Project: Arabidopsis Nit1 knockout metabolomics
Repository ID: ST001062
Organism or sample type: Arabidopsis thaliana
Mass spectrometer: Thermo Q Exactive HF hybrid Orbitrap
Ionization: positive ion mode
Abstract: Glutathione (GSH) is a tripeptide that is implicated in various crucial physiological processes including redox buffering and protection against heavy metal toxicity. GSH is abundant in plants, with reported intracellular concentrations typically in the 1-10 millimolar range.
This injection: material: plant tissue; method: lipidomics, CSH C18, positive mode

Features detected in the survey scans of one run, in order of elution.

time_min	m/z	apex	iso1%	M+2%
6.85	789.617	6.7e5	61	-
6.86	842.665	2.1e6	51	-
6.87	191.107	1.2e6	17	-
6.88	664.625	2.4e6	44	10
6.88	686.607	1.0e6	45	-
6.88	760.699	7.5e5	56	24
6.88	680.623	6.8e5	34	-
6.88	822.566	6.4e5	48	-
6.89	732.667	3.0e6	67	15
6.89	638.609	2.5e6	44	12
6.89	737.622	1.7e6	60	17
6.89	848.582	1.5e6	-	-
6.89	660.592	1.3e6	44	12
6.89	714.656	1.2e6	57	11
6.90	424.794	1.8e6	47	-
6.91	617.603	8.2e5	50	-
6.92	857.628	9.9e5	58	18
6.92	852.675	9.2e5	48	-
6.92	849.586	6.5e5	-	-
6.92	682.636	5.8e5	-	-
6.92	812.619	5.7e5	65	-
6.94	214.074	5.7e5	-	-
6.94	141.001	4.0e6	-	-
6.94	850.676	1.4e6	67	-
6.94	214.102	1.1e6	-	-
6.94	411.786	8.1e5	51	-
6.94	656.620	7.9e5	44	-
6.95	413.267	1.4e6	-	-
6.95	828.694	1.1e6	55	16
6.95	690.603	5.2e5	43	-
6.96	887.570	1.8e6	61	20
6.96	668.620	7.6e5	44	-
6.96	909.552	5.2e5	49	-
6.97	901.549	2.0e6	62	-
6.97	923.530	5.7e5	56	-
6.98	206.090	1.0e6	-	-
6.99	643.528	5.1e6	46	10
7.01	664.589	4.9e6	44	18
7.01	669.544	4.2e6	42	9
7.01	648.537	7.1e5	53	-
7.01	629.551	4.8e5	-	-
7.03	848.617	1.7e6	57	-
7.03	821.681	1.6e6	68	17
7.03	494.531	1.2e6	37	-
7.03	906.702	8.5e5	50	-
7.03	1007.717	6.3e5	51	-
7.03	844.755	5.4e5	-	-
7.04	816.724	4.1e6	60	19
7.04	884.720	5.1e5	61	-
7.05	822.600	3.3e6	52	14
7.05	887.570	8.5e5	-	-
7.06	868.681	1.4e6	59	17
7.06	806.535	1.3e6	45	-
7.06	350.255	6.9e5	-	-
7.07	858.705	1.4e6	60	19
7.08	880.686	1.9e6	57	17
7.08	844.582	9.6e5	58	-
7.08	679.619	1.2e6	46	16
7.09	737.623	8.0e5	48	24
7.10	1031.718	8.1e5	54	25
7.10	826.672	5.4e5	61	25
7.11	798.641	4.5e6	58	-
7.11	789.616	2.6e6	53	14
7.11	803.597	2.5e6	59	21
7.11	746.610	1.3e6	-	-
7.11	300.145	1.3e6	-	-
7.11	750.627	9.8e5	45	-
7.11	281.165	8.1e5	-	-
7.11	812.693	6.7e5	69	-
7.13	141.001	4.2e6	-	-
7.13	214.080	1.5e6	-	-
7.13	214.102	1.3e6	-	-
7.14	680.704	9.5e5	53	-
7.14	800.653	5.9e5	23	-
7.14	615.580	5.8e5	53	-
7.14	434.826	5.4e5	71	-
7.15	828.762	1.7e6	65	25
7.15	805.685	5.1e6	57	17
7.15	765.692	4.6e6	62	19
7.15	800.729	3.9e6	64	19
7.15	129.102	4.8e5	-	-
7.16	697.630	8.1e5	60	-
7.17	845.628	1.5e6	54	19
7.17	156.113	9.0e5	-	-
7.17	1057.734	7.0e5	64	42
7.19	470.437	2.5e6	38	-
7.19	688.623	4.9e5	56	-
7.21	840.673	2.6e6	61	20
7.21	810.677	1.8e6	71	-
7.21	666.641	1.8e6	49	13
7.21	366.264	1.8e6	-	-
7.21	448.841	1.1e6	55	-
7.21	764.637	7.2e5	-	-
7.21	678.641	6.0e5	30	-
7.21	529.405	5.4e5	-	-
7.21	271.243	4.9e5	-	-
7.21	640.625	1.7e6	49	-
7.21	705.622	4.8e5	-	-
7.22	765.617	3.0e6	54	-
7.22	852.674	1.1e6	69	-
7.22	896.674	9.4e5	-	-
7.22	690.509	8.8e5	34	-
7.22	593.276	8.6e5	-	-
7.22	714.507	5.7e5	-	-
7.23	708.651	1.2e6	34	-
7.23	652.625	7.8e5	-	-
7.23	160.076	6.3e5	-	-
7.23	304.212	8.2e5	-	-
7.23	808.549	8.1e5	-	-
7.24	218.147	4.8e6	-	-
7.24	856.550	1.5e6	-	-
7.24	870.566	1.4e6	-	-
7.24	872.023	8.6e5	-	-
7.24	872.104	8.5e5	-	-
7.26	784.549	1.3e6	50	-
7.26	851.599	8.7e5	-	-
7.27	871.704	3.2e6	64	-
7.27	840.971	1.4e6	-	-
7.27	812.559	1.2e6	60	-
7.27	857.552	1.1e6	-	-
7.27	871.731	1.1e6	-	-
7.27	904.929	9.5e5	-	-
7.27	841.927	9.4e5	-	-
7.27	218.642	5.8e5	-	-
7.29	850.598	1.5e6	-	-
7.29	828.692	1.4e6	56	-
7.29	979.756	6.0e5	-	-
7.31	163.133	2.0e6	-	-
7.31	425.802	1.4e6	72	-
7.32	620.577	1.7e6	44	-
7.32	882.645	1.7e6	67	22
7.32	704.617	9.6e5	46	-
7.32	868.646	7.0e5	-	-
7.32	747.681	2.3e6	-	-
7.32	896.563	6.1e5	-	-
7.32	749.689	5.4e5	-	-
7.32	800.729	5.2e5	-	-
7.34	805.685	1.0e6	55	19
7.34	840.647	7.7e5	69	-
7.34	209.081	7.4e5	-	-
7.34	799.645	5.1e5	-	-
7.35	787.601	4.9e6	62	-
7.35	898.736	1.3e6	61	25
7.35	413.267	1.1e6	-	-
7.35	920.717	7.3e5	-	-
7.36	229.123	7.3e5	9	-
7.37	595.651	1.1e6	44	-
7.37	721.597	6.9e5	66	-
7.37	608.541	6.3e5	-	-
7.37	750.620	5.6e5	-	-
7.37	836.615	5.1e5	56	-
7.37	716.641	4.8e5	-	-
7.37	214.080	1.2e6	-	-
7.38	214.102	1.2e6	-	-
7.38	214.074	4.9e5	-	-
7.39	859.644	4.1e6	52	18
7.39	814.633	3.7e6	53	16
7.39	765.618	2.5e6	52	20
7.39	810.679	1.7e6	60	26
7.39	901.549	1.1e6	67	23
7.39	216.095	9.8e5	-	-
7.39	789.608	9.6e5	-	-
7.39	436.343	6.8e5	-	-
7.40	996.312	4.9e5	70	-
7.40	820.630	6.5e5	-	-
7.41	397.383	2.5e6	39	-
7.41	875.729	1.3e6	-	-
7.41	208.057	1.0e6	-	-
7.41	208.307	8.0e5	41	-
7.41	884.253	7.4e5	57	-
7.41	819.626	7.3e5	-	-
7.41	208.556	6.7e5	-	-
7.41	883.251	6.2e5	-	-
7.41	714.508	5.2e5	-	-
7.42	859.252	1.1e6	83	75
7.42	894.027	7.0e5	67	-
7.42	208.063	6.1e5	-	-
7.42	214.106	5.5e5	-	-
7.43	217.896	2.9e6	20	-
7.43	218.147	1.8e6	-	-
7.43	304.209	7.4e5	-	-
7.43	160.023	6.6e5	-	-
7.44	619.528	4.9e6	43	8
7.44	217.890	4.7e6	19	-
7.44	808.550	3.5e6	54	-
7.44	218.140	3.0e6	-	-
7.44	341.306	9.0e5	17	-
7.44	597.546	8.7e5	46	-
7.44	593.277	6.2e5	-	-
7.44	395.368	5.5e5	-	-
7.44	870.569	5.1e5	-	-
7.44	141.001	4.1e6	-	-
7.44	313.274	8.2e5	-	-
7.45	404.778	8.7e5	-	-
7.45	409.384	8.0e5	25	-
7.45	162.149	7.5e5	-	-
7.45	341.321	4.8e5	-	-
7.46	630.598	3.9e6	50	-
7.46	674.610	7.7e5	-	-
7.46	810.556	6.8e5	-	-
